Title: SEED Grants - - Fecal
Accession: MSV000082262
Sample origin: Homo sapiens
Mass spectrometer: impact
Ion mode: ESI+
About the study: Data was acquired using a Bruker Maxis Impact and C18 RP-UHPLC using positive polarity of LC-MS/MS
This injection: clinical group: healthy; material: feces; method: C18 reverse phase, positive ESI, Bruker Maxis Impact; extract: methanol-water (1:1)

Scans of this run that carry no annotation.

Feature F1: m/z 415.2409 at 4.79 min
97.1024	52
107.0881	37
125.0980	100
171.1052	27
189.1158	47
227.1315	33
261.1129	31
341.2540	42
342.2560	22
415.2431	40

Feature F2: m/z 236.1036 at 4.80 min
105.0353	100
149.0143	15
153.0251	20
163.0790	18
171.0357	37
189.0481	68
201.0474	19
207.0580	23
209.0515	27
227.0625	91

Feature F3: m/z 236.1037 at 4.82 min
105.0350	53
153.0253	22
163.0794	15
171.0358	54
183.0357	18
189.0472	91
201.0475	21
207.0581	20
209.0530	38
227.0638	100

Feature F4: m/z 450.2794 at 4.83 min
97.1025	14
125.0984	39
171.1054	24
189.1158	38
227.1323	100
228.1351	14
245.1432	58
397.2318	20
415.2426	33
416.2458	9

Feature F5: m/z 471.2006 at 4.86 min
227.0633	22
233.0825	20
245.0745	75
261.1143	82
263.0853	96
283.0893	15
301.1024	78
302.1061	13
319.1129	39
471.1996	100

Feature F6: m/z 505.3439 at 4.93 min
133.1042	1
181.1277	1
227.1308	3
245.1442	1
261.1158	3
267.1619	4
471.2683	1
485.3448	1
503.3074	12
505.3445	100

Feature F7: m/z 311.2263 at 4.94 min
95.0872	34
105.0347	19
140.1099	100
149.0630	27
158.1204	84
235.0892	41
263.2185	24
291.2490	38
309.2101	16
309.2602	73

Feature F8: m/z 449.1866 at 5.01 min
189.1163	3
227.1314	4
233.0836	3
241.1493	3
245.1446	3
333.0999	27
334.1041	4
447.2454	6
447.2808	9
449.1863	100

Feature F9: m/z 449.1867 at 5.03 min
133.0666	5
227.1325	4
233.0821	4
241.1481	4
245.1426	4
333.1004	23
334.1053	4
447.2446	7
447.2825	8
449.1866	100

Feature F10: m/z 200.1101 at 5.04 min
106.0667	11
107.0748	17
108.0454	21
109.0538	100
110.0579	5
149.0983	5
174.9853	7
176.9827	7
185.0853	7
200.1105	33

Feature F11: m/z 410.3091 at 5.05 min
114.0678	70
263.0863	100
264.0900	20
281.0976	32
291.0812	7
309.0928	30
355.2675	10
392.2970	7
408.1635	8
410.3091	28

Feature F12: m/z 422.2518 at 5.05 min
108.0828	4
130.0671	100
131.0704	12
150.0943	3
168.1052	34
169.1073	4
180.1051	26
293.1918	8
385.3191	3
419.2482	3

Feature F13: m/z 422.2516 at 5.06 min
108.0821	4
130.0670	100
131.0700	10
150.0943	3
168.1048	32
169.1075	3
180.1048	22
293.1918	6
385.3179	3
419.2491	4

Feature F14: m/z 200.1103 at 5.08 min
80.0520	3
106.0658	15
107.0745	12
108.0458	15
109.0534	100
110.0582	4
167.0725	3
176.9822	6
185.0857	7
200.1108	32

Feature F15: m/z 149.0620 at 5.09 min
77.0405	24
95.0507	28
105.0360	100
106.0400	5
149.0628	16

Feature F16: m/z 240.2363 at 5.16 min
77.0414	5
81.0708	4
95.0500	9
95.0865	3
105.0347	100
106.0370	7
109.1034	3
163.0770	20
183.1785	4
240.2366	31

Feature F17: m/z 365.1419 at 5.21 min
91.0556	15
119.0861	18
133.1031	16
215.0263	15
270.2482	19
362.3039	18
363.1812	18
363.2237	51
363.2695	20
365.1414	100

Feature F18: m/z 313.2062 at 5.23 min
81.0726	6
93.0716	6
97.1012	5
105.0348	35
107.0869	6
121.1023	5
125.0974	6
137.0614	12
149.0620	100
150.0656	8

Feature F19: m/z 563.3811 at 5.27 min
125.0967	2
180.1046	1
189.1149	1
227.1304	3
261.1131	4
323.1880	4
545.3500	1
560.3375	2
561.3493	18
563.3829	100

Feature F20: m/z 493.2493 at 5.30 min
149.0971	5
159.1183	4
180.1045	5
189.1281	4
233.0839	5
490.2576	4
490.3033	5
490.3637	6
491.3043	39
493.2497	100

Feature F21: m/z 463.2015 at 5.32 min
233.0826	4
243.0889	3
261.1132	2
347.1159	20
348.1188	5
460.2897	2
460.3383	2
461.2596	6
461.2953	9
463.2018	100

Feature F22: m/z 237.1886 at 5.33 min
77.0397	4
81.0709	4
91.0560	5
95.0504	5
95.0876	4
105.0350	100
105.0709	11
119.0871	5
133.1037	5
163.0777	18

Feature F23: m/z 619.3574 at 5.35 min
148.0755	14
180.1046	19
202.0870	65
315.1727	100
316.1756	21
327.1729	32
477.9963	12
540.0143	30
558.0258	11
619.3560	30

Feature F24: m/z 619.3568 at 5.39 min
148.0755	15
180.1040	18
202.0867	55
315.1727	100
316.1758	18
327.1733	29
477.9960	10
540.0135	30
558.0236	10
619.3583	28

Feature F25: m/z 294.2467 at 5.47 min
93.0708	8
95.0867	7
135.1180	5
154.1249	14
166.1252	6
215.0260	7
224.2040	100
225.2076	17
234.2245	8
276.2383	5

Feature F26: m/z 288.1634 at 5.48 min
86.0976	24
103.0554	24
115.0556	23
131.0506	100
135.0454	63
143.0512	27
161.0617	40
171.0465	22
201.0573	91
288.1636	34

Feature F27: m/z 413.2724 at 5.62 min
133.1009	1
147.1186	1
215.1809	1
355.2673	2
357.2791	1
392.7552	1
401.2578	1
401.7575	2
411.2303	2
413.2723	100

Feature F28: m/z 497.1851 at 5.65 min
129.0539	3
233.0813	22
234.0846	3
261.1139	4
277.0722	8
375.1516	2
381.0998	23
382.1036	6
495.3031	2
497.1855	100

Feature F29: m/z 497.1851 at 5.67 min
129.0536	3
233.0819	27
234.0856	4
261.1131	5
277.0715	9
375.1466	4
381.0994	27
382.1038	6
495.2989	2
497.1858	100

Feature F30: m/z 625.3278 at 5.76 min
211.0966	4
437.2197	13
438.2234	3
475.9980	3
477.9951	5
540.0128	11
558.0241	4
622.0370	100
623.0398	24
625.3275	51

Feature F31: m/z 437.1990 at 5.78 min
107.0871	2
119.0854	2
135.0828	2
263.0811	2
303.1239	2
353.2046	3
371.2157	4
434.2666	2
435.2755	25
437.1985	100

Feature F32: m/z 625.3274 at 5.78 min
211.0963	4
227.1308	3
393.9749	3
437.2204	15
477.9950	4
540.0123	12
558.0231	4
622.0372	100
623.0400	24
625.3277	56

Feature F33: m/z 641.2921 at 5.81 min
227.1304	57
263.0839	34
301.1002	16
337.2423	13
415.1699	16
453.1852	83
454.1896	28
471.1978	39
639.3507	15
641.2914	100

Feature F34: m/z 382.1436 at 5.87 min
107.0855	33
145.1026	39
149.1335	35
159.1190	33
193.1223	36
209.0735	31
213.0388	42
379.3414	41
380.3392	28
382.1394	100

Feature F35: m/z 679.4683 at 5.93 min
288.2932	11
337.1084	37
338.1128	7
357.2838	7
365.1411	38
365.2341	22
366.1442	9
367.2141	8
677.4507	8
679.4695	100

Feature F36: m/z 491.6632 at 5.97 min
105.0346	42
149.0614	66
215.0256	11
285.0683	9
334.1014	100
335.1042	13
371.0856	14
389.0965	9
475.1135	32
476.1171	9

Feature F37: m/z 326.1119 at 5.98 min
77.0403	3
95.0508	4
105.0347	77
106.0376	5
149.0617	100
150.0653	9
181.0377	5
199.0476	16
225.0638	10
303.0730	5

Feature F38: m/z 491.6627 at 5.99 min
105.0346	42
149.0615	64
215.0257	11
285.0681	9
334.1013	100
335.1042	14
371.0857	14
389.0961	9
475.1134	33
476.1170	9

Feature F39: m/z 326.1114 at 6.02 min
77.0397	3
95.0497	4
105.0342	80
106.0373	5
149.0614	100
150.0641	7
181.0350	4
199.0476	16
225.0638	11
303.0772	4

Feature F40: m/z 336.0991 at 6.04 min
95.0501	7
105.0346	100
106.0375	9
149.0613	84
150.0647	14
160.9927	11
179.0037	24
197.0143	44
215.0251	67
285.0675	10

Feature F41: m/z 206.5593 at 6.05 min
77.0391	13
95.0494	29
105.0349	100
117.0027	13
160.9939	31
165.9933	8
179.0029	56
180.0066	6
184.0081	7
197.0142	92

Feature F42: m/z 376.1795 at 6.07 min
105.0343	27
149.0610	100
150.0641	11
355.2187	3
373.2309	6

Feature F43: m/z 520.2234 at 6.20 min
105.0342	12
149.0608	100
150.0640	9
163.0765	21
184.0756	19
261.1128	12
305.1011	9
373.2265	9
517.3191	37
518.3242	13

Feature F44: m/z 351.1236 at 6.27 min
105.0350	6
229.0779	8
233.0737	6
247.0858	10
291.2831	6
311.1936	9
329.2029	11
349.2009	10
349.2415	9
351.1236	100

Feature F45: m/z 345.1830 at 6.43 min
105.0340	28
121.1032	3
163.0767	20
215.0461	11
233.0574	13
284.2975	8
289.1194	52
290.1249	5
343.2267	19
345.1834	100

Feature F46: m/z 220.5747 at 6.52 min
77.0378	12
95.0498	11
105.0348	68
106.0378	7
150.9836	6
160.9920	18
179.0023	41
197.0133	81
215.0241	100
216.0275	6

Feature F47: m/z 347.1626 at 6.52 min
105.0340	100
106.0375	36
107.0383	10
163.0766	39
164.0796	33
165.0825	14
197.0139	12
215.0235	15
235.0334	16
291.0981	20

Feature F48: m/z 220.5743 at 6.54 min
77.0384	7
95.0487	11
105.0342	69
117.0023	5
160.9925	19
179.0023	31
197.0140	61
198.0159	6
215.0237	100
216.0267	7

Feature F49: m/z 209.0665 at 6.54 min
77.0387	10
84.9604	8
95.0492	18
105.0344	100
106.0371	5
116.9986	5
149.0604	32
160.9927	9
179.0040	29
197.0137	60

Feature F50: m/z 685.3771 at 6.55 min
343.2269	100
344.2300	21
345.2350	3
365.1381	39
366.1412	9

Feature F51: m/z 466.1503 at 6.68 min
105.0340	100
149.0609	27
163.0276	26
163.0754	32
215.0251	38
285.0668	21
295.0754	75
311.0463	35
399.1121	22
427.1109	34

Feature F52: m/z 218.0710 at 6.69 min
77.0388	7
95.0484	13
105.0339	78
106.0378	9
117.0037	6
150.9845	11
160.9931	13
179.0026	30
197.0145	68
215.0235	100

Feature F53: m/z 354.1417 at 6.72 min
105.0342	100
106.0375	8
163.0763	36
164.0779	4
181.0356	4
197.0152	4
199.0465	9
215.0241	3
303.0714	4
343.1077	4

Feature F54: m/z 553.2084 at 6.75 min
105.0336	3
106.0509	3
163.0763	4
333.0973	17
334.1012	3
362.1320	2
431.1702	14
432.1748	3
551.3257	3
553.2093	100

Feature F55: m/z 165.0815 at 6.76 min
77.0391	24
95.0496	33
96.0523	2
105.0357	100
106.0390	11

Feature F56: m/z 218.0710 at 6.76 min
77.0396	13
95.0504	24
105.0353	87
116.9994	6
150.9848	9
160.9913	24
179.0027	39
197.0134	75
198.0137	6
215.0248	100

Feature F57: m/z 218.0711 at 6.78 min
77.0389	22
95.0495	12
105.0343	86
117.0004	5
150.9841	8
160.9923	15
179.0019	30
197.0133	86
198.0153	5
215.0234	100

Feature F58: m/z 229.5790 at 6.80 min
77.0395	8
95.0496	14
105.0343	80
160.9916	16
163.0756	4
179.0025	39
197.0136	66
198.0179	4
215.0241	100
216.0269	6

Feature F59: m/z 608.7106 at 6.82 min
89.0600	29
133.0865	54
144.0779	29
177.1133	39
247.2073	33
407.2067	30
451.2344	33
495.2593	24
605.4277	100
606.4316	52

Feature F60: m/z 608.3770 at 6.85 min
89.0605	11
133.0869	17
144.0780	7
177.1131	12
247.2081	11
291.2347	7
407.2068	9
451.2346	10
605.4294	100
606.4329	37

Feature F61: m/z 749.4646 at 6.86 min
89.0612	5
133.0883	8
144.0794	4
177.1153	5
247.2101	6
291.2377	5
359.3015	13
746.4550	5
746.9677	5
749.4645	100

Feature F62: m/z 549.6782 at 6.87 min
89.0611	64
121.0669	48
133.0880	100
144.0793	36
177.1157	56
247.2099	68
407.2115	67
451.2397	68
495.2670	46
547.3800	44

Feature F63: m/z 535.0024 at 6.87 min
89.0609	63
121.0665	51
133.0876	100
144.0792	40
177.1152	53
247.2099	62
277.0996	28
407.2131	53
451.2390	60
495.2661	42

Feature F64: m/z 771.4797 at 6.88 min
89.0610	5
133.0879	9
144.0793	4
177.1153	5
247.2102	6
291.2373	5
768.4689	5
768.9811	6
769.4911	5
771.4778	100

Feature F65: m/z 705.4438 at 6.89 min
89.0619	4
133.0890	7
144.0807	3
177.1167	4
247.2124	5
291.2392	4
451.2428	3
702.4341	6
702.9381	5
705.4434	100

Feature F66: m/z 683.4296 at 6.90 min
89.0621	4
133.0892	7
144.0809	3
177.1167	4
247.2121	5
291.2402	3
451.2429	3
680.4205	7
680.9225	5
683.4292	100

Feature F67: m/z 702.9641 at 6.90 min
89.0619	53
133.0890	100
144.0808	33
166.0947	33
177.1170	59
247.2123	77
291.2395	55
407.2144	29
451.2429	32
495.2696	23

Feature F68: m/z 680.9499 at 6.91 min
89.0619	49
133.0889	100
144.0807	35
166.0947	30
177.1171	53
247.2122	75
291.2396	50
407.2149	30
451.2430	35
677.4623	28

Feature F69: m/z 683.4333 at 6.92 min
89.0623	4
133.0897	7
144.0817	3
177.1173	4
247.2133	5
291.2411	3
451.2441	3
680.4231	7
680.9257	6
683.4322	100

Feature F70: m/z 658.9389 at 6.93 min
89.0622	39
121.0681	28
133.0899	100
144.0811	31
166.0954	25
177.1179	58
247.2135	74
291.2415	48
407.2172	31
451.2441	31

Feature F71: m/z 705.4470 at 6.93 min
133.0898	6
144.0815	4
166.0954	3
177.1176	3
247.2130	4
291.2408	4
451.2446	3
702.4370	6
702.9404	5
705.4461	100

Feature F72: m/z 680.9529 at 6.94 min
89.0621	50
121.0682	27
133.0898	100
144.0812	36
166.0950	32
177.1176	52
247.2135	74
291.2413	54
407.2161	31
451.2440	37

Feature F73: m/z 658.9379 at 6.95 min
89.0621	54
121.0677	31
133.0896	100
144.0812	40
166.0953	34
177.1174	60
247.2131	78
291.2408	51
407.2167	33
451.2442	37

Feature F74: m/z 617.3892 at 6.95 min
89.0620	3
133.0896	5
177.1168	3
247.2131	4
291.2411	2
451.2444	3
614.3810	9
614.8824	6
615.3820	3
617.3897	100

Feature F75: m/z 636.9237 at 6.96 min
89.0621	56
121.0680	37
133.0894	100
144.0811	43
177.1173	60
247.2129	80
291.2408	49
407.2160	40
451.2429	45
633.4379	43

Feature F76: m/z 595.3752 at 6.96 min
89.0621	3
133.0891	5
144.0809	2
177.1176	3
247.2133	4
451.2436	2
592.3671	9
592.8680	6
593.3690	3
595.3757	100

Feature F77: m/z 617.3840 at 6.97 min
89.0611	3
133.0883	4
144.0799	2
177.1158	3
247.2106	4
451.2392	2
614.3743	8
614.8754	5
615.3779	3
617.3839	100

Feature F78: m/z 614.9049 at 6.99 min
89.0612	56
121.0669	32
133.0884	100
144.0801	43
166.0941	31
177.1157	49
247.2100	75
291.2382	46
407.2120	38
451.2402	40

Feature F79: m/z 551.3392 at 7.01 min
89.0609	4
133.0875	5
177.1146	3
247.2096	3
407.2094	3
451.2371	3
548.3322	10
548.8331	8
549.3356	4
551.3400	100

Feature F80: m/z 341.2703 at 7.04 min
95.0824	1
105.0343	13
121.1032	1
163.0771	10
252.2710	2
264.2719	10
265.2788	2
301.2099	1
339.2285	1
341.2697	100

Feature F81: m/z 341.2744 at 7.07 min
95.0879	2
105.0358	14
123.1205	1
163.0788	18
207.0571	1
251.0877	1
264.2762	8
301.2145	1
339.2247	3
341.2742	100

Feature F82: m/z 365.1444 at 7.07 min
105.0377	15
109.1054	6
197.0191	6
215.0278	7
233.0746	7
243.1039	8
327.1920	8
363.2554	7
363.3441	11
365.1431	100

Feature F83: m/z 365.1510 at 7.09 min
133.1059	8
207.0639	14
215.0281	9
241.2280	12
277.1038	8
362.2440	8
362.7511	20
363.2583	11
363.3518	15
365.1508	100

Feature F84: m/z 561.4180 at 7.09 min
89.0630	1
133.0912	2
144.0827	1
177.1183	1
558.3555	1
558.8580	1
559.3661	2
561.4208	100

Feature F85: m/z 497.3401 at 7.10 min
89.0629	3
133.0912	6
155.0166	4
165.0968	3
177.1198	2
241.2269	6
494.3325	14
494.8342	8
495.3369	7
497.3405	100

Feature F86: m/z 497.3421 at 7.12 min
89.0632	3
133.0911	5
155.0177	3
177.1203	3
241.2274	8
481.3972	2
494.3335	10
494.8357	9
495.3376	6
497.3424	100

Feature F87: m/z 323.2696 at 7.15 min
83.0882	58
93.0726	52
95.0901	74
97.1049	55
121.1067	98
135.1224	100
149.1374	85
163.1558	63
247.2501	63
321.2249	82

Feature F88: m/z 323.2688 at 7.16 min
93.0735	71
95.0895	90
97.1052	77
107.0887	63
121.1049	78
135.1225	100
149.1388	71
247.2526	71
321.2232	64
323.2678	73

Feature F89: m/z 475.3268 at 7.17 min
89.0624	3
133.0905	5
165.0980	6
177.1192	2
251.0893	2
472.3172	24
472.8200	16
473.3640	89
475.3263	100

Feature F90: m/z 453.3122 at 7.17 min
89.0632	4
133.0913	7
177.1200	4
241.2252	4
277.1070	4
428.2889	3
450.3034	45
450.8043	28
451.3073	14
453.3126	100

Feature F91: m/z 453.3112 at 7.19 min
89.0631	4
133.0905	4
207.0624	3
233.0800	3
251.0882	3
275.1215	3
450.3019	36
450.8051	26
451.3060	10
453.3109	100

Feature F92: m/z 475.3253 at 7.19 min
89.0624	4
133.0908	5
177.1194	3
251.0914	2
277.1079	2
333.1993	2
472.3170	23
472.8182	14
473.3637	57
475.3254	100

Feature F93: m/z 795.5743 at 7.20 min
133.0905	1
793.5611	1
795.5753	100

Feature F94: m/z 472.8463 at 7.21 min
85.1054	27
89.0623	86
133.0908	100
144.0820	30
177.1182	66
251.0904	34
277.1068	27
357.2435	27
450.3034	27
471.3423	45

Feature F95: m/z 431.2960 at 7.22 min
89.0625	6
207.0626	8
251.0895	10
277.1054	7
406.7745	6
428.2869	63
428.7886	56
429.2939	22
429.3340	100
431.2965	82

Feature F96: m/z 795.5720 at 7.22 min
133.0906	1
793.5552	1
795.5731	100

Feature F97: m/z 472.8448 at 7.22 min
89.0624	73
133.0890	100
144.0820	39
177.1178	59
233.0782	26
251.0894	39
277.1060	39
333.1977	24
450.3011	41
471.3436	51

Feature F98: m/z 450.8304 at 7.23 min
89.0622	100
120.0843	51
133.0905	82
166.0919	57
177.1165	35
207.0614	38
233.0777	40
251.0886	72
277.1078	46
428.2878	58

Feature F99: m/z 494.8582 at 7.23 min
85.1034	18
89.0627	64
103.0416	17
133.0902	100
177.1182	47
241.2270	21
251.0876	24
277.1052	22
289.1723	21
492.3202	27

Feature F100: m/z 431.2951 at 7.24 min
207.0607	6
233.0768	5
251.0877	11
277.1021	7
406.2739	5
428.2859	58
428.7877	56
429.2935	18
429.3329	100
431.2942	57
